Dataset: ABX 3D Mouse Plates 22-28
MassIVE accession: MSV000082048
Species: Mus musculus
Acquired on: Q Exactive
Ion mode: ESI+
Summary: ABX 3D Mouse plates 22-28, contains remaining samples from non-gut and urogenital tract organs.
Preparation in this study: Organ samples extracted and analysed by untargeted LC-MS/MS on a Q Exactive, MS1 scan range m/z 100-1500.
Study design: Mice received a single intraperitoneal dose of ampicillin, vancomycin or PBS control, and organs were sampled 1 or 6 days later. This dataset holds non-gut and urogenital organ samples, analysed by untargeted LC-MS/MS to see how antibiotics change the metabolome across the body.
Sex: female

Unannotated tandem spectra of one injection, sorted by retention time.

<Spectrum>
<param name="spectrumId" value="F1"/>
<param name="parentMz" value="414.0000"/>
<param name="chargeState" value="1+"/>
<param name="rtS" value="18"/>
<mz>163.9781 181.9791 199.9897 288.9827 306.9932 307.9947 413.9964</mz>
<rel_int>4631 2502 1472 6948 9999 387 862</rel_int>
</Spectrum>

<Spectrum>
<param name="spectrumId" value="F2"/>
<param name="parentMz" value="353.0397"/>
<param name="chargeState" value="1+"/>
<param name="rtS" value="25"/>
<mz>84.9598 193.0028 211.0140 220.9980 239.0083</mz>
<rel_int>1130 3252 1479 9999 4035</rel_int>
</Spectrum>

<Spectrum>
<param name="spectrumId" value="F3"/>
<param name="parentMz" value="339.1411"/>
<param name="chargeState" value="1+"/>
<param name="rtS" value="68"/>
<mz>163.8688 164.9417 307.1138 339.1418</mz>
<rel_int>656 600 9999 5869</rel_int>
</Spectrum>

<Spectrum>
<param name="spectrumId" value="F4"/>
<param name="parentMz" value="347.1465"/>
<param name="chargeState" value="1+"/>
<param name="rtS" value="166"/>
<mz>51.8985 71.0402 124.9758 136.0616 177.8365 347.1466</mz>
<rel_int>436 550 663 3237 667 9999</rel_int>
</Spectrum>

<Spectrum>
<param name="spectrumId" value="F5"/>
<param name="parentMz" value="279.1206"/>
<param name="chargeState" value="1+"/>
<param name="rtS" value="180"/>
<mz>80.9485 149.0232 247.0930 254.2002 279.1207</mz>
<rel_int>1072 793 1354 603 9999</rel_int>
</Spectrum>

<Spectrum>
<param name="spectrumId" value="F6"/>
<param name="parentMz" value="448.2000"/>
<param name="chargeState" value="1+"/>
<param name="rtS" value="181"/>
<mz>197.1429 290.6889 448.2004</mz>
<rel_int>785 789 9999</rel_int>
</Spectrum>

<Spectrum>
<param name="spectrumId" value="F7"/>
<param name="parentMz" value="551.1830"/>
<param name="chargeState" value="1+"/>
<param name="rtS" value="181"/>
<mz>177.0329 220.0099 231.0434 244.0993 276.0718 422.1429</mz>
<rel_int>826 9071 3300 917 9999 898</rel_int>
</Spectrum>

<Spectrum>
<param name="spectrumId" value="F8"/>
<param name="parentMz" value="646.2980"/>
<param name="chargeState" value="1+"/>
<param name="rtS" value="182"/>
<mz>86.0965 104.1070 157.9602 184.0730</mz>
<rel_int>3571 6806 576 9999</rel_int>
</Spectrum>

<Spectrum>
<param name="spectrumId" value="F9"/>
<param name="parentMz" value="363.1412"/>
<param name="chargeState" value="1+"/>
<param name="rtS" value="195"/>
<mz>84.0808 89.0600 189.1927 271.7625 363.1392</mz>
<rel_int>1182 803 784 797 9999</rel_int>
</Spectrum>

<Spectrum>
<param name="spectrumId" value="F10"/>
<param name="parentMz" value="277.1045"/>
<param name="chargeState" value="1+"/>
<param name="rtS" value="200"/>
<mz>68.9227 95.0493 117.0695 119.0493 131.9440 157.1009 185.0975 205.0836 277.1060</mz>
<rel_int>554 849 696 752 643 747 940 1058 9999</rel_int>
</Spectrum>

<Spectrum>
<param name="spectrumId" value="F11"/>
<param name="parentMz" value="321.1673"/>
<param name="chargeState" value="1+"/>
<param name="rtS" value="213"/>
<mz>57.0268 81.0701 84.9884 109.0649 122.9765 277.1400 314.7678 321.1671</mz>
<rel_int>625 1197 634 834 694 774 792 9999</rel_int>
</Spectrum>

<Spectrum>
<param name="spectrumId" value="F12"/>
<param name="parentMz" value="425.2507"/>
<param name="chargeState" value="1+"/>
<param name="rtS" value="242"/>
<mz>121.9686 150.9066 249.9062 361.8723 425.2494</mz>
<rel_int>352 330 363 451 9999</rel_int>
</Spectrum>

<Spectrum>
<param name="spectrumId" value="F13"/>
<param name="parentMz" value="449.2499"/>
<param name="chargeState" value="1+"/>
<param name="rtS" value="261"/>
<mz>70.9425 80.9482 95.0493 341.4194</mz>
<rel_int>6775 7922 9999 7621</rel_int>
</Spectrum>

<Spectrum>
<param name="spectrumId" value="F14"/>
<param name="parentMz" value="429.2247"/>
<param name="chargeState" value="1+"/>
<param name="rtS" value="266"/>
<mz>50.9095 58.0617 67.0933 73.1014 105.0694 198.7838 206.7888 368.2802 410.2903 424.0830</mz>
<rel_int>5252 4876 5155 5284 6218 6168 6338 9999 8033 6709</rel_int>
</Spectrum>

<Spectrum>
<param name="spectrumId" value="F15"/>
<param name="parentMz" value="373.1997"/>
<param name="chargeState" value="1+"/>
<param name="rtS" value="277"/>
<mz>51.0747 54.0209 55.9952 67.0548 81.0699 95.0493 105.0697 109.0646 131.0855 155.0862 184.0743 341.0002 373.1989</mz>
<rel_int>529 536 752 699 1286 989 912 1248 946 894 880 844 9999</rel_int>
</Spectrum>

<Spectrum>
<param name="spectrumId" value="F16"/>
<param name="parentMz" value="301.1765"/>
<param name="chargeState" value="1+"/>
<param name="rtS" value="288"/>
<mz>67.0542 81.9349 97.0644 119.0852 179.9216 228.2162 301.1771</mz>
<rel_int>621 507 652 715 593 629 9999</rel_int>
</Spectrum>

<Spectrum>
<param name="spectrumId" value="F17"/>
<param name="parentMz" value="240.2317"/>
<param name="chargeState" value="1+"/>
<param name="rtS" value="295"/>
<mz>53.9569 64.0939 83.0858 84.9597 95.0852 181.0466 183.9901 240.2318</mz>
<rel_int>392 393 439 765 429 1557 514 9999</rel_int>
</Spectrum>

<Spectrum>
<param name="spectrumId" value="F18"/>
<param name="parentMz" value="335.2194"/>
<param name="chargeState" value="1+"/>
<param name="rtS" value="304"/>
<mz>81.0700 95.0856 105.0693 107.0858 129.0533 232.9283 281.1935 304.9233 335.2197</mz>
<rel_int>1053 1162 817 710 979 875 821 714 9999</rel_int>
</Spectrum>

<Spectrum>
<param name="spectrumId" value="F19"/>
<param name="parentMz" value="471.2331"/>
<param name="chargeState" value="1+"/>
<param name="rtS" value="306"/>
<mz>54.9557 76.8894 179.0547 202.1931 241.0746 255.0896 269.1071 305.7638 333.1731 351.1842 369.1953 370.2041 385.2001 471.2355</mz>
<rel_int>198 224 252 230 532 312 333 266 1533 2693 1039 256 2719 9999</rel_int>
</Spectrum>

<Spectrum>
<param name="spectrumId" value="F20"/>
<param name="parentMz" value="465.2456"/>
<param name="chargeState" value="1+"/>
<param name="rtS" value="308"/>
<mz>113.0209 169.0469 191.1044 193.8887 223.0939 224.1009 279.1178 286.6855 309.1296 367.2867 377.1571 465.2408</mz>
<rel_int>1582 6723 440 408 490 3288 561 403 1882 413 9999 5956</rel_int>
</Spectrum>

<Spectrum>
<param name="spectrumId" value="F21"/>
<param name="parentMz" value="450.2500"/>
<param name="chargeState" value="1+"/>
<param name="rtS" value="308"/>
<mz>60.9107 65.0473 93.9416 103.9734 104.1124 205.1569 354.7278 381.7346 397.9312 446.9276 450.2502</mz>
<rel_int>472 562 609 456 562 685 553 670 613 624 9999</rel_int>
</Spectrum>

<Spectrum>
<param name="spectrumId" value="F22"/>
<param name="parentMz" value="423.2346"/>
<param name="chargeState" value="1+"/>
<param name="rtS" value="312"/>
<mz>103.9555 134.0495 227.2707 267.8880 311.1457 313.1242 335.1465 423.2323</mz>
<rel_int>441 408 427 483 1653 5517 4626 9999</rel_int>
</Spectrum>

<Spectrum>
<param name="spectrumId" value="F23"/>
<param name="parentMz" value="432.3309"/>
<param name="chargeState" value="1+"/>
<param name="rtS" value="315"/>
<mz>67.9544 91.9594 93.0698 123.8541 143.0852 146.9375 220.2384 245.8173 317.9644 418.6869</mz>
<rel_int>7117 8894 8894 7603 8603 7421 9999 7611 7371 8202</rel_int>
</Spectrum>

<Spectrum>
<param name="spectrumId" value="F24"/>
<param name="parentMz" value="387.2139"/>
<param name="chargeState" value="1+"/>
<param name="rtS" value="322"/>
<mz>81.0697 85.0285 196.1553 387.2133</mz>
<rel_int>318 1806 323 9999</rel_int>
</Spectrum>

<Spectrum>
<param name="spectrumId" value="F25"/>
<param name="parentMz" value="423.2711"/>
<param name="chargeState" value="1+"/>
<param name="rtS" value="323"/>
<mz>51.9362 131.1611 169.9139 393.2626 423.2755</mz>
<rel_int>180 219 220 1170 9999</rel_int>
</Spectrum>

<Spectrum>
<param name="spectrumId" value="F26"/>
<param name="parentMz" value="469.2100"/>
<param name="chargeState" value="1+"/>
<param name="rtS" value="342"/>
<mz>86.0966 184.0733 267.0896 331.1571 349.1682 350.1725 367.1792 368.1820 423.2033</mz>
<rel_int>313 1805 1451 2137 9999 840 6865 849 838</rel_int>
</Spectrum>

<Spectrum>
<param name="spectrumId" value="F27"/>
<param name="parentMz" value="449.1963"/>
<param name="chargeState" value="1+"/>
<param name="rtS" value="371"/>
<mz>86.0965 124.8344 128.8530 136.9310 154.9414 172.9520 184.0730 190.9622 192.9568 210.9678 228.9792 260.2748 297.3203 431.1901 449.1982</mz>
<rel_int>1583 382 379 2175 4460 7406 4389 1010 746 3166 3806 541 492 612 9999</rel_int>
</Spectrum>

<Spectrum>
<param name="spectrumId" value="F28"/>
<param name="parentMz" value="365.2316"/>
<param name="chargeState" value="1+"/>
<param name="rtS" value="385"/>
<mz>67.0543 69.0336 71.0858 79.0544 81.0701 86.0966 93.0698 95.0853 99.0804 105.0700 107.0485 109.0646 117.0695 121.0649 123.0802 133.0645 137.0599 139.1114 147.0800 165.1274 167.1065 175.0755 177.1272 184.0736 199.1122 201.0915 205.1220 206.1296 217.1228 219.1376 231.1378 233.1167 297.1842 315.1941 347.2210 365.2360</mz>
<rel_int>1837 820 9589 913 4851 2060 1053 1107 9999 2876 1139 2337 1072 1971 1113 5659 887 2939 2070 3469 5605 1020 2578 948 2717 1937 1134 2390 3476 4594 3261 995 2178 5458 4270 5209</rel_int>
</Spectrum>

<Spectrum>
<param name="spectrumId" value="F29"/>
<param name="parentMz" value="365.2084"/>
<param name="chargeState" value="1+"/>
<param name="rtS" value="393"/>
<mz>73.9245 86.0965 92.1146 104.1068 121.0644 184.0737 191.1434 206.8814 365.2088</mz>
<rel_int>228 407 259 432 301 479 354 303 9999</rel_int>
</Spectrum>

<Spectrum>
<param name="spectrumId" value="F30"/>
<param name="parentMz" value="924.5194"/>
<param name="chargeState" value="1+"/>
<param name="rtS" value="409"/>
<mz>86.0965 124.9998 146.9817 184.0731</mz>
<rel_int>6611 805 1366 9999</rel_int>
</Spectrum>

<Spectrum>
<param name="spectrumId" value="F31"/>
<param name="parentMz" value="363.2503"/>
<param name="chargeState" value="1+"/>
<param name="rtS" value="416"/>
<mz>85.0294 86.0965 205.7763 225.0428 363.2510</mz>
<rel_int>256 1295 349 1374 9999</rel_int>
</Spectrum>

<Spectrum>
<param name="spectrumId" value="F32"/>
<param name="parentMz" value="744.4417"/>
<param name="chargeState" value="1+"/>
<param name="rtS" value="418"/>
<mz>86.0965 146.9814 184.0732 561.3776 685.3685</mz>
<rel_int>3310 820 9999 1097 486</rel_int>
</Spectrum>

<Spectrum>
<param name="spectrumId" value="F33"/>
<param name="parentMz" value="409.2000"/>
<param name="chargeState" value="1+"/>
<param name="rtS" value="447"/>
<mz>57.0701 71.0858 86.0965 112.9997 146.0276 169.0262 184.0734 239.0345 333.1511 334.1715 335.1669 336.1718 363.6817</mz>
<rel_int>477 411 705 1687 543 3100 3069 457 2284 651 9999 457 479</rel_int>
</Spectrum>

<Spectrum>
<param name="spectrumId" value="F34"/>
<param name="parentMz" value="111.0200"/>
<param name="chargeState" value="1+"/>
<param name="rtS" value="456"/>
<mz>70.9421 77.9989 78.9989 87.0041 88.0042 89.0019 96.0092 97.0095 98.0070</mz>
<rel_int>422 1164 378 6928 9999 2019 602 3877 817</rel_int>
</Spectrum>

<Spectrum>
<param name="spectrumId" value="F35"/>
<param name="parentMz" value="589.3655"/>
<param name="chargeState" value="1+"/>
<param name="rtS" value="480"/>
<mz>85.9213 125.8964 388.7112 459.3061 503.3062 589.3658</mz>
<rel_int>752 740 878 1064 832 9999</rel_int>
</Spectrum>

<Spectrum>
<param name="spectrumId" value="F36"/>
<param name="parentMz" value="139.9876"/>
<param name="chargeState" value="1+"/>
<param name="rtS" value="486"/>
<mz>57.9352 74.0966 98.9612 116.9718 139.9876</mz>
<rel_int>1709 1667 867 9999 471</rel_int>
</Spectrum>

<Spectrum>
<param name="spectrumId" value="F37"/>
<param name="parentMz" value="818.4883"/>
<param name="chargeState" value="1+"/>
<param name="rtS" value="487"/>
<mz>86.0965 124.9999 146.9815 184.0731 185.0763 635.4268</mz>
<rel_int>3447 342 1052 9999 972 1037</rel_int>
</Spectrum>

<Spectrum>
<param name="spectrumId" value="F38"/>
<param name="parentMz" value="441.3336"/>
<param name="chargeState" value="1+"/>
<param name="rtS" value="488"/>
<mz>80.0429 184.0732 246.1193 441.3340</mz>
<rel_int>305 3486 463 9999</rel_int>
</Spectrum>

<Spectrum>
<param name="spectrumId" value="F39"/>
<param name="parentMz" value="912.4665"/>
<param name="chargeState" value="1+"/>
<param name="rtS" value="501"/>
<mz>60.0813 86.0965 104.1068 146.9820 184.0732 305.9814</mz>
<rel_int>304 2466 377 407 9999 1160</rel_int>
</Spectrum>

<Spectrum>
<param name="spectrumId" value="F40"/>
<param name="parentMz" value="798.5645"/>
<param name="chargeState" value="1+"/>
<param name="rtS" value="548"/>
<mz>86.0965 124.9995 184.0732 252.2683 264.2681 265.2722 491.4186</mz>
<rel_int>1265 340 9999 378 2707 1697 324</rel_int>
</Spectrum>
